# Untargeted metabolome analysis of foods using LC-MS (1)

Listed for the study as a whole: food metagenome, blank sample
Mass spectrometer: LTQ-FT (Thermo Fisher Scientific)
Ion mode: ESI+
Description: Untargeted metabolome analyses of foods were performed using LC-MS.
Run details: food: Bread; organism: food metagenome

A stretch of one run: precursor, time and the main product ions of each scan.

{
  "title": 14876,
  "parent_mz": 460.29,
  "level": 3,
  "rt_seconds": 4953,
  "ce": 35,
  "ms2": [[149.1131,546],[151.0783,831],[155.0984,2296],[161.1993,448],[165.0132,216],[167.1785,503],[172.9398,724],[177.5309,334],[188.9641,276],[209.0570,368],[236.3470,384],[239.9459,368],[244.5514,283],[245.3911,4917],[263.2591,9999],[277.3041,266],[292.9384,878],[306.4056,3525],[318.9290,1066],[337.4556,2588],[347.2939,398],[371.3627,1060],[375.4295,583],[402.6247,453],[417.1146,5146],[442.2454,965]]
}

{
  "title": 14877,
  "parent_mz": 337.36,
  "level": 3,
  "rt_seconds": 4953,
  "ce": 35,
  "ms2": [[105.0058,781],[107.0244,1183],[108.9366,1462],[118.9995,735],[121.0229,5126],[132.7216,1961],[135.0819,4365],[146.8607,821],[149.0388,3344],[151.0622,1435],[159.4828,2824],[161.2243,2280],[163.2304,5419],[165.2595,2254],[175.1363,5742],[177.0953,767],[179.1575,1030],[189.0067,3977],[205.1665,2065],[207.1070,2009],[209.2389,1337],[235.2694,4336],[249.3452,1736],[257.5178,1252],[263.3046,9999],[265.5256,778],[307.4135,3742],[319.3183,7719]]
}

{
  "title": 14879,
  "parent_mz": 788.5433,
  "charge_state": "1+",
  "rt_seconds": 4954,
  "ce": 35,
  "ms2": [[603.5184,9999]]
}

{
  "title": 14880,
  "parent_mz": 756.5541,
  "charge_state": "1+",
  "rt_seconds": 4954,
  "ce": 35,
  "ms2": [[292.0105,1477],[494.3342,4531],[500.5469,9857],[502.5761,2274],[503.3997,2546],[568.9955,9999],[595.3574,2707],[599.6837,6386],[606.6688,4106],[614.5306,5883],[718.3294,5947],[737.7960,1969],[738.8087,2159],[739.9777,3396]]
}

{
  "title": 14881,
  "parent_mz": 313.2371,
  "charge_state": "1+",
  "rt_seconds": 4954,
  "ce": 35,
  "ms2": [[277.3231,534],[295.1824,9999]]
}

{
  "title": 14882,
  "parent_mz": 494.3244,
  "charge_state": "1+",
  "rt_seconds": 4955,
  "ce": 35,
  "ms2": [[183.9789,8456],[476.3779,9999]]
}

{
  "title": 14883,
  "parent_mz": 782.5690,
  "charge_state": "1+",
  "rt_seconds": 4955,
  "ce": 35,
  "ms2": [[285.2526,1691],[313.2870,1687],[337.3374,1651],[380.2165,1027],[471.3636,3418],[497.3569,6318],[500.7456,2756],[504.4985,9999],[517.5513,4157],[518.3040,5727],[523.7461,2785],[535.3339,2221],[550.6252,5009],[598.3102,3527],[626.9487,5131],[667.3649,2571],[765.6641,9706]]
}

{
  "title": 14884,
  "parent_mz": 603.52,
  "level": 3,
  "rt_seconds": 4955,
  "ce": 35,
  "ms2": [[173.1379,784],[176.8001,398],[189.0539,721],[218.9966,529],[222.5484,844],[223.2501,296],[226.1899,1424],[241.0550,530],[245.3857,2143],[247.3773,1000],[248.6398,403],[249.4140,1413],[263.2037,3347],[265.1944,9999],[267.1351,2134],[303.5528,631],[317.5994,396],[319.3609,4216],[321.2838,1350],[339.3686,338],[341.4016,1174],[345.4777,316],[389.5473,1555],[421.5366,596],[483.6386,996],[511.6418,2385],[529.5759,2822],[585.6717,744]]
}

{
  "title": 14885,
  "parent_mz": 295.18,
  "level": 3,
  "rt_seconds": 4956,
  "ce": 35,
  "ms2": [[139.0739,554],[175.1760,225],[231.2848,284],[249.2585,409],[259.3056,619],[277.2254,9999]]
}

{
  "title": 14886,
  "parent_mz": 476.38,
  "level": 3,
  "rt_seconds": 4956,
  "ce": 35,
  "ms2": [[151.2956,559],[163.2242,609],[166.0419,301],[181.0533,9999],[209.0986,281],[219.4517,835],[266.2903,355],[281.4348,767],[293.0460,435],[350.3967,543],[417.3157,6118],[418.1126,466]]
}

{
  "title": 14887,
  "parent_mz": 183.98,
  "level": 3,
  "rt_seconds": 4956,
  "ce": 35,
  "ms2": [[59.8353,704],[85.9131,9999],[124.8644,3220],[165.9761,970]]
}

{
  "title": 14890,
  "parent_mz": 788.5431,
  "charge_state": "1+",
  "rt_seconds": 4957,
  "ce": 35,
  "ms2": [[603.4852,4863],[604.5555,9999]]
}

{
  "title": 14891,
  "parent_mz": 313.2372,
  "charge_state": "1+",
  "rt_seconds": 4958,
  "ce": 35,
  "ms2": [[277.1045,614],[295.1786,9999]]
}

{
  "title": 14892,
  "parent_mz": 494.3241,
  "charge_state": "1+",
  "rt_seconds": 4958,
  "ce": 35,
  "ms2": [[184.0817,9115],[423.4846,209],[462.7688,248],[476.4543,9999]]
}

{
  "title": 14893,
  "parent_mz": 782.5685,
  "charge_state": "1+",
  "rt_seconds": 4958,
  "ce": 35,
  "ms2": [[262.2028,737],[331.3265,4538],[349.3039,2464],[412.8773,1112],[425.4658,1688],[454.4186,1037],[464.8760,1643],[473.6794,1313],[496.3444,1700],[502.4344,1396],[518.1833,812],[535.3557,4143],[716.2015,1684],[723.4070,3972],[726.7844,2373],[739.2342,1717],[747.6919,1344],[765.7039,9999],[766.9449,1191]]
}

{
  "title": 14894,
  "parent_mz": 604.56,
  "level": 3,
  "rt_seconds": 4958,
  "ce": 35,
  "ms2": [[175.1210,5200],[202.2003,4316],[228.3174,3354],[246.1481,1280],[249.5994,2462],[263.2815,9999],[264.3192,1576],[266.4470,2312],[320.5922,5444],[321.4805,3574],[323.2139,4013],[337.4977,3757],[341.4460,4968],[408.4626,2014],[471.6453,6035],[530.8250,5307],[568.6085,5068]]
}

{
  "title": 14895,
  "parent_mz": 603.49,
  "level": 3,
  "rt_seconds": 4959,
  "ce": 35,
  "ms2": [[171.2255,1538],[263.4229,4528],[265.3056,3842],[319.3477,5371],[391.2507,4675],[399.7446,5366],[440.5026,1366],[474.3620,3842],[528.2401,7411],[529.6927,9999],[559.1769,7138]]
}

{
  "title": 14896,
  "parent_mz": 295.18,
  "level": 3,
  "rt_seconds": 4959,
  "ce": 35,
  "ms2": [[138.9546,523],[231.3245,254],[249.2911,344],[259.2023,223],[277.2778,9999]]
}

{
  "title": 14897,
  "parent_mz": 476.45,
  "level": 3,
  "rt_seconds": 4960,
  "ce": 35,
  "ms2": [[163.1326,280],[165.8044,608],[180.9321,3696],[199.1379,431],[239.9290,280],[275.5146,293],[281.2611,848],[417.3694,9999],[427.5254,609],[458.5466,574]]
}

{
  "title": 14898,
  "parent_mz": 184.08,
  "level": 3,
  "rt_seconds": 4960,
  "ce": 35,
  "ms2": [[60.0526,442],[86.0108,9999],[124.9320,3134]]
}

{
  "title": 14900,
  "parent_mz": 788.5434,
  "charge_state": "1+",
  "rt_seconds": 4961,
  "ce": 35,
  "ms2": [[603.4658,4243],[604.5605,9999]]
}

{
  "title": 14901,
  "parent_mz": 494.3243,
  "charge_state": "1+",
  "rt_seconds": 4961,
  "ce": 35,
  "ms2": [[183.9833,9042],[476.3346,9999]]
}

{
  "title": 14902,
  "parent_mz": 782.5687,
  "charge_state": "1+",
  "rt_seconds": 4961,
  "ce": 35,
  "ms2": [[356.1599,1775],[407.1596,1471],[497.4945,1976],[520.0596,2971],[526.6487,804],[602.8262,803],[610.3814,2937],[692.2071,2898],[706.4159,2138],[730.8403,5302],[733.2927,635],[740.6998,1772],[752.2189,1138],[765.2665,9999],[766.4659,970]]
}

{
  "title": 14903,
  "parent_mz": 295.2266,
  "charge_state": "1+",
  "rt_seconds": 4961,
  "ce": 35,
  "ms2": [[241.2261,245],[249.2479,444],[259.2242,385],[277.2729,9999]]
}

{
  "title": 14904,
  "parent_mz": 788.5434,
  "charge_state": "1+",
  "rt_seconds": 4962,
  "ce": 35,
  "ms2": [[341.4063,200],[366.1226,251],[401.8469,288],[411.3130,282],[603.4649,2336],[604.5822,4758],[605.6292,9999],[628.7403,710],[649.1396,383],[690.0023,237],[691.8999,205],[747.9534,773]]
}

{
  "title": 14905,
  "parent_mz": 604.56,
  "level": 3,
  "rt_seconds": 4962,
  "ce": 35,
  "ms2": [[174.9715,834],[189.0535,918],[199.1858,3371],[199.9466,650],[227.2907,2558],[245.3694,2932],[247.0689,1229],[263.1306,1766],[264.1706,554],[265.2338,9999],[266.1785,4301],[267.4731,1255],[283.2997,743],[284.4894,1305],[301.5694,1163],[319.4597,1869],[320.3255,1317],[321.3260,936],[337.0807,1227],[342.5281,1691],[361.3679,1586],[388.6842,1633],[448.3839,1153],[494.1481,1131],[511.2861,1634],[529.6188,2656],[530.6127,1587],[548.7663,650]]
}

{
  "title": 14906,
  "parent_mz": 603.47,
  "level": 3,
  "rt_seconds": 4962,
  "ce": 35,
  "ms2": [[263.4779,1676],[266.9604,1515],[289.3997,2151],[396.5602,9999]]
}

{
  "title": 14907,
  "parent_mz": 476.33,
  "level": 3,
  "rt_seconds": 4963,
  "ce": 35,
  "ms2": [[162.9762,468],[180.9962,3449],[219.3805,443],[281.3334,728],[398.3203,310],[417.2629,9999],[448.4010,245],[449.4176,347]]
}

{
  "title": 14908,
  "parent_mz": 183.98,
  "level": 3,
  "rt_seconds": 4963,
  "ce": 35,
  "ms2": [[60.0437,1521],[71.0519,852],[86.0327,9999],[104.2078,391],[125.0017,4743],[166.1257,609]]
}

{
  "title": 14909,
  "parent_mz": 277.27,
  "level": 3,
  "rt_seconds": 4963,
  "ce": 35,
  "ms2": [[109.0539,979],[133.0565,1625],[135.0290,2534],[139.1781,1723],[147.0742,1252],[149.0759,3901],[151.1191,3318],[159.1324,2507],[161.1310,1409],[163.1101,1798],[165.0967,1723],[167.1229,1242],[175.1135,1494],[177.0927,1067],[179.1851,1880],[185.1301,1311],[191.0955,1005],[193.1065,1916],[195.2136,1640],[203.1233,1167],[207.1378,1731],[217.3103,1860],[221.1316,6611],[231.2243,1882],[235.2061,1708],[241.2192,7968],[249.3820,1404],[259.3172,9999]]
}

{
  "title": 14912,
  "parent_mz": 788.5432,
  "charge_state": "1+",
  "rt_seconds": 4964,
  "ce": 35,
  "ms2": [[603.5123,6586],[604.5399,9999],[690.7029,224],[691.8427,370],[771.0495,231]]
}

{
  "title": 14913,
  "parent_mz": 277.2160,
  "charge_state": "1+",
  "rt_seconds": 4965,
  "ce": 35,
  "ms2": [[93.0508,862],[94.9128,1231],[104.9162,742],[108.9982,1160],[121.0543,2956],[135.0101,9999],[136.8718,755],[147.0839,1712],[149.0847,8114],[151.0380,642],[158.9317,990],[161.0699,721],[163.1507,5786],[171.1665,606],[177.1316,4221],[181.1365,4065],[188.9491,1128],[193.1649,619],[195.1390,2912],[207.0766,1158],[209.0168,683],[212.9768,1170],[217.1176,2903],[221.2020,2761],[231.1887,2685],[235.1919,4934],[241.2775,6537],[259.2382,9857]]
}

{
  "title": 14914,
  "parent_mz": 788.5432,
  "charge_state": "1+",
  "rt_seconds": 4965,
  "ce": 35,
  "ms2": [[603.4240,629],[604.5556,2829],[605.6638,9999],[628.5182,449],[690.2782,206],[691.6506,428],[692.4557,269],[744.4648,246]]
}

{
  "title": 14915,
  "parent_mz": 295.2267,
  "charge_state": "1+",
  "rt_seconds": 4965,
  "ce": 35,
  "ms2": [[231.1637,215],[241.2315,224],[249.2321,315],[259.2565,367],[277.1870,9999]]
}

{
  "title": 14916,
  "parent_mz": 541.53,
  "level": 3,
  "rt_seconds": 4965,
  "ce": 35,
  "ms2": [[371.1078,1598],[379.7042,9999],[463.0607,782]]
}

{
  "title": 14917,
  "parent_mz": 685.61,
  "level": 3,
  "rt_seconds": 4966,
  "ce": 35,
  "ms2": [[280.5726,7856],[626.4817,9999],[656.2542,3745]]
}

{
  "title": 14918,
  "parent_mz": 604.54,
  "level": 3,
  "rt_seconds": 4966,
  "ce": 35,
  "ms2": [[173.0864,3288],[179.1029,1172],[189.2987,1021],[190.2299,2086],[199.2003,6874],[205.1670,5624],[237.3078,3191],[248.3206,1273],[249.2097,763],[263.2350,3906],[264.9722,9940],[266.3689,9999],[267.0831,2289],[268.2139,2438],[277.3831,3112],[319.5093,3884],[335.1765,1377],[339.7312,4375],[341.4474,968],[342.3023,1571],[493.2070,3764],[547.9279,2495],[548.7303,5136]]
}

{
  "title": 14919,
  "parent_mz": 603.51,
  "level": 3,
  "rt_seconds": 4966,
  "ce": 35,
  "ms2": [[178.4893,7509],[247.2352,5727],[256.9909,9999],[265.3659,4289],[291.6766,5971],[301.3246,2206],[319.3582,8485],[341.3915,5146]]
}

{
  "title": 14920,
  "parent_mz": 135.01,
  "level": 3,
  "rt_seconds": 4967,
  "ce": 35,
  "ms2": [[67.0708,259],[78.9627,1443],[92.8587,5493],[107.0326,9999]]
}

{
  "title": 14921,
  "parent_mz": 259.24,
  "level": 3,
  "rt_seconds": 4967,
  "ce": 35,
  "ms2": [[104.7081,245],[118.9939,784],[125.0996,568],[131.2432,336],[132.9998,654],[135.0804,381],[137.0353,432],[143.4293,208],[144.9459,1362],[147.2713,1100],[151.0715,654],[159.2156,832],[161.2611,814],[163.1220,395],[165.1705,409],[173.1155,531],[175.1283,1357],[179.0636,901],[185.2521,1572],[187.3503,450],[201.0178,267],[213.2852,1081],[215.2282,360],[217.2267,238],[231.3027,1208],[241.2543,9999]]
}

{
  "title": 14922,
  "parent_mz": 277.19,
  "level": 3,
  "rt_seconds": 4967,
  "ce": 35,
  "ms2": [[106.9701,1378],[130.9813,793],[135.0417,3088],[146.8857,1000],[149.1389,2793],[150.9810,3642],[159.0825,1924],[161.1563,1282],[163.0742,1701],[165.1299,1654],[171.0614,978],[175.0761,1532],[179.0411,1188],[181.0151,783],[185.2222,1148],[189.1417,1324],[195.0570,1304],[203.2041,1525],[207.1591,1712],[213.0474,859],[217.1614,1151],[219.2600,726],[221.1509,5356],[231.0572,1034],[235.2144,859],[241.2733,3830],[249.3147,888],[259.2020,9999]]
}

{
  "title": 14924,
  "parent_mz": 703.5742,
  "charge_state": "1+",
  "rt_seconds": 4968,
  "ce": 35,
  "ms2": [[541.4423,9999],[542.4800,1418],[626.2991,418],[685.4620,6093]]
}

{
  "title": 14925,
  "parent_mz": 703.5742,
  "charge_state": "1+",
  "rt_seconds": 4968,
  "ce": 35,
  "ms2": [[347.1448,582],[376.4609,668],[396.9884,248],[422.1557,248],[502.6829,279],[527.4185,206],[534.5901,240],[541.4658,9789],[542.5079,7157],[543.6046,453],[553.5727,207],[563.3632,908],[654.6990,244],[685.4850,9999],[686.4868,3232]]
}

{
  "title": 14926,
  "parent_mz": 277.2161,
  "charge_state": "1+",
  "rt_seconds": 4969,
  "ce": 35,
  "ms2": [[92.9260,1312],[107.0640,1766],[121.0242,2878],[134.9922,8446],[145.0645,1011],[147.1221,973],[149.0297,9999],[159.0637,1814],[160.9587,2649],[163.1750,6459],[166.9814,962],[171.0437,1005],[173.1499,993],[175.0889,1719],[177.1601,1905],[181.0621,1810],[185.1015,925],[189.1605,1020],[195.1387,3283],[203.0965,968],[207.1632,2009],[213.1628,1225],[217.0369,1399],[221.1749,4350],[231.1708,2800],[235.2151,2995],[241.2456,6435],[259.2348,9940]]
}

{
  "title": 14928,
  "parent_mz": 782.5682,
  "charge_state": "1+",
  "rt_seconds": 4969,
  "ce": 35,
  "ms2": [[262.0107,3217],[500.2418,2313],[502.6979,2472],[551.9248,6376],[569.3593,2402],[597.6722,2314],[624.2591,9999],[645.5694,5004],[723.2040,7172],[746.1273,5571],[764.4542,5883]]
}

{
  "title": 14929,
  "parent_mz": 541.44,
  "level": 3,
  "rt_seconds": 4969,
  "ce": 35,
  "ms2": [[200.6457,8510],[379.5471,4333],[395.7974,9999],[415.3738,2834]]
}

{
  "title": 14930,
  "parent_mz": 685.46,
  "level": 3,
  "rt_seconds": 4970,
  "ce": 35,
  "ms2": [[247.2199,2732],[264.2764,4135],[277.9510,1506],[532.1652,1171],[626.5385,9999],[669.5563,1516]]
}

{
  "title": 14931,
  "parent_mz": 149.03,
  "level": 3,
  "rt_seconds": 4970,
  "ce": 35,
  "ms2": [[63.1871,279],[67.0234,851],[78.8040,298],[81.0171,1915],[93.0478,4397],[95.0770,552],[107.0915,9999],[120.9637,8544],[131.0693,384]]
}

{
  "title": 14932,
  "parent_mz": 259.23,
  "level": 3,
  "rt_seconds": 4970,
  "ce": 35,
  "ms2": [[107.1485,240],[116.9423,488],[131.0634,845],[135.2145,219],[143.0616,247],[145.0480,2375],[147.2382,313],[159.0097,1310],[160.9749,1305],[170.9832,1876],[172.9804,432],[175.0171,1198],[185.1570,1838],[189.0147,1618],[193.2071,568],[198.2344,539],[199.1007,1531],[203.2653,466],[215.0990,776],[223.7684,542],[241.2579,9999]]
}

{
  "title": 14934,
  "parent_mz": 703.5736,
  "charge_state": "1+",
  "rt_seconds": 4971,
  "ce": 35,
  "ms2": [[541.3826,9999],[542.3749,1942],[685.5547,5991]]
}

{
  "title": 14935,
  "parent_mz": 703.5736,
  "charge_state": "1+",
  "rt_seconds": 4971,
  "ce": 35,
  "ms2": [[365.2295,331],[461.4177,239],[489.3885,253],[510.5823,410],[541.4114,9496],[542.5453,8764],[543.4606,1186],[574.3676,312],[616.6917,472],[626.5815,755],[627.4418,293],[644.3977,348],[647.6146,518],[685.5140,9999],[686.4699,5673]]
}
